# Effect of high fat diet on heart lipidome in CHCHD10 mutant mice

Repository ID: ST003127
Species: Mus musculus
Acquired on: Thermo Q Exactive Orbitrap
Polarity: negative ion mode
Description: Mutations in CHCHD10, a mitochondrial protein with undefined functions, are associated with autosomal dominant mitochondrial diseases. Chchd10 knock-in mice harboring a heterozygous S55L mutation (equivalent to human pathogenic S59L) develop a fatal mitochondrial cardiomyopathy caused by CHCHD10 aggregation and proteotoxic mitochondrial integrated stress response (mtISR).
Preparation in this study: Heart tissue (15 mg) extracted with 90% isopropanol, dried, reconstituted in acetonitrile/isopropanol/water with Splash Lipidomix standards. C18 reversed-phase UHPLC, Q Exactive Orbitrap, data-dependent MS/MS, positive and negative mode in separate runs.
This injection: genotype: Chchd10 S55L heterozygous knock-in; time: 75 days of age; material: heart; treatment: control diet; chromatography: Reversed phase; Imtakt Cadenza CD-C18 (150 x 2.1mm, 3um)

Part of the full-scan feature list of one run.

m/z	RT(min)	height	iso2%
875.8441	22.57	4.8e4	-
779.5985	22.58	1.8e5	20
1532.9387	22.58	1.4e5	-
665.6203	22.60	3.6e5	-
1447.7212	22.60	2.6e5	-
361.8725	22.60	5.5e4	-
362.2452	22.62	3.1e5	-
361.9943	22.62	3.0e5	-
1105.1896	22.62	2.1e5	-
1447.6672	22.62	1.6e5	-
1485.9094	22.62	1.5e5	82
1447.5569	22.62	1.3e5	-
1449.4309	22.62	1.3e5	-
1450.2124	22.62	1.2e5	-
1154.8251	22.62	8.9e4	-
362.1191	22.62	8.2e4	-
1546.8789	22.62	8.0e4	97
1538.9380	22.62	7.2e4	-
1418.9177	22.62	6.9e4	-
481.3321	22.62	6.3e4	-
505.3325	22.62	5.6e4	-
1542.8922	22.62	5.4e4	-
1390.8806	22.62	5.3e4	-
1350.8399	22.62	4.6e4	-
1448.2598	22.64	1.0e5	-
1032.8014	22.64	8.0e4	-
1432.9388	22.64	7.3e4	-
831.4582	22.66	5.0e5	-
1447.5069	22.66	9.2e4	-
918.7166	22.66	7.0e4	-
473.0039	22.66	5.0e4	-
736.4869	22.68	1.9e5	-
748.4859	22.68	8.8e4	-
849.4692	22.68	8.8e4	-
1409.9529	22.68	8.8e4	-
1467.9725	22.68	6.2e4	-
368.7488	22.68	4.4e4	-
683.6388	22.72	1.7e5	-
1474.1722	22.72	1.7e5	-
960.8060	22.72	8.0e4	-
776.4344	22.72	7.9e4	-
726.6613	22.72	6.5e4	-
368.4981	22.72	5.0e4	-
243.0341	22.72	4.4e4	-
1039.7950	22.74	4.2e5	31
648.6276	22.74	2.7e5	-
1461.9811	22.74	2.3e5	-
380.2722	22.74	1.4e5	-
720.6512	22.74	1.3e5	-
762.6228	22.74	9.5e4	-
294.1791	22.74	9.1e4	-
652.6252	22.74	8.7e4	-
974.8206	22.74	7.3e4	-
699.6206	22.74	6.0e4	-
1459.9599	22.74	5.5e4	-
1371.9307	22.76	1.6e5	-
1550.0031	22.76	1.0e5	41
678.6399	22.76	8.5e4	-
804.5763	22.76	5.5e4	-
988.8379	22.76	4.4e4	-
696.9920	22.78	8.5e4	-
227.0031	22.78	4.8e4	-
1013.7779	22.80	1.5e5	-
407.2816	22.80	1.1e5	-
481.3318	22.80	1.0e5	-
831.8173	22.80	8.9e4	-
1535.9507	22.80	8.1e4	-
1563.9498	22.80	5.5e4	-
653.6283	22.80	5.1e4	-
631.9403	22.80	5.0e4	-
277.1439	22.80	4.8e4	-
293.1760	22.82	4.8e5	-
1451.1723	22.82	4.8e5	-
362.4982	22.82	2.4e5	-
362.7491	22.82	2.2e5	-
1455.9846	22.82	1.9e5	-
473.2823	22.82	1.8e5	-
1450.2747	22.82	1.2e5	-
362.6230	22.82	6.6e4	-
707.0489	22.82	6.6e4	-
749.4927	22.82	6.0e4	-
451.2916	22.82	5.6e4	-
1434.9591	22.82	5.4e4	-
821.5645	22.82	4.6e4	-
1449.7350	22.84	1.9e5	-
581.5263	22.84	1.2e5	-
1488.9277	22.84	1.1e5	-
1449.6833	22.84	9.9e4	-
1166.9926	22.84	7.0e4	-
1549.9037	22.84	6.8e4	-
481.3002	22.84	4.4e4	-
1449.8275	22.86	4.3e5	-
1451.8392	22.86	1.8e5	-
236.1054	22.86	1.4e5	-
1448.5165	22.86	6.8e4	-
1451.7422	22.86	6.5e4	-
479.1611	22.86	5.7e4	-
801.8069	22.88	2.1e5	17
453.2872	22.88	1.6e5	-
481.1617	22.88	7.9e4	-
459.3270	22.88	7.8e4	-
1481.9787	22.88	7.6e4	-
632.9379	22.88	7.0e4	-
694.9950	22.90	5.7e5	-
1527.0105	22.90	3.8e5	-
697.6538	22.90	3.5e5	-
690.0050	22.90	2.6e5	-
1366.9795	22.90	2.0e5	-
737.4934	22.90	1.1e5	-
917.8903	22.90	7.6e4	-
299.2591	22.90	6.0e4	-
757.6683	22.90	4.7e4	-
1562.9511	22.90	4.7e4	-
775.5573	22.90	4.3e4	-
1411.9627	22.92	1.7e5	-
221.1546	22.92	1.1e5	-
740.6777	22.92	1.0e5	-
309.1709	22.92	8.8e4	-
1539.9478	22.92	5.3e4	-
369.0011	22.92	4.4e4	-
714.6458	22.92	4.3e4	-
725.6414	22.93	1.1e5	-
1534.9456	22.93	9.0e4	-
454.2897	22.93	5.6e4	-
706.9393	22.93	4.5e4	-
738.6625	22.93	4.4e4	-
666.6405	22.93	4.3e4	-
1463.9946	22.95	5.1e5	-
1431.9736	22.95	6.6e4	-
1528.0180	22.97	2.5e5	-
1407.9702	22.97	2.5e5	-
1373.9497	22.97	2.0e5	-
873.8640	22.97	5.5e4	-
1433.9865	22.99	1.6e5	-
297.2436	22.99	4.6e4	-
1198.8759	23.01	1.5e5	32
363.0022	23.01	1.2e5	-
833.4736	23.03	1.8e5	-
738.5016	23.03	6.4e4	-
1452.2899	23.03	5.3e4	-
1427.1675	23.03	4.6e4	-
1452.1405	23.05	2.6e5	36
1452.2368	23.05	1.2e5	-
363.2531	23.05	1.0e5	-
1225.8940	23.05	8.5e4	-
1121.7217	23.05	5.9e4	-
1457.9881	23.07	1.7e5	-
689.0061	23.07	1.2e5	-
1452.7534	23.07	7.0e4	-
1542.9651	23.07	4.4e4	-
794.6220	23.09	2.5e5	14
725.9959	23.09	2.1e5	-
1413.9833	23.09	2.0e5	-
1459.9997	23.09	1.8e5	-
1529.0232	23.09	1.6e5	-
1484.0004	23.09	1.5e5	-
1224.8911	23.09	6.9e4	-
784.7036	23.09	6.8e4	-
1551.9117	23.09	6.1e4	-
693.6514	23.09	5.4e4	-
1490.9452	23.09	5.4e4	-
1387.9683	23.09	5.0e4	-
804.4663	23.09	4.8e4	-
1467.0168	23.11	4.1e5	-
1439.9970	23.11	4.0e5	-
722.6667	23.11	1.6e5	-
1536.9669	23.11	1.0e5	-
497.1680	23.11	5.2e4	-
754.6928	23.11	4.7e4	-
1461.0048	23.15	1.1e5	-
680.6558	23.15	5.2e4	-
1409.9861	23.17	2.1e5	54
843.8540	23.17	1.3e5	25
1492.0327	23.17	5.0e4	-
742.5396	23.19	3.0e5	24
878.5918	23.19	2.8e5	-
746.5136	23.19	2.8e5	-
1375.9636	23.19	2.7e5	40
887.5655	23.19	2.3e5	-
802.5610	23.19	2.3e5	-
828.5764	23.19	2.1e5	-
748.5267	23.19	1.7e5	-
764.5236	23.19	1.4e5	-
772.5289	23.19	1.3e5	-
774.5442	23.19	1.3e5	-
885.5500	23.19	1.2e5	-
740.5232	23.19	1.0e5	-
722.5134	23.19	9.0e4	-
762.5082	23.19	5.9e4	-
750.5451	23.19	5.1e4	-
826.5610	23.19	4.8e4	-
1100.8259	23.19	4.3e4	-
776.5598	23.19	4.3e4	-
1453.8169	23.21	1.0e5	-
821.5658	23.21	4.9e4	-
1436.0024	23.23	2.5e5	-
695.9957	23.23	2.1e5	-
1486.0125	23.23	1.4e5	-
1462.0148	23.23	9.3e4	-
1539.9899	23.23	6.1e4	-
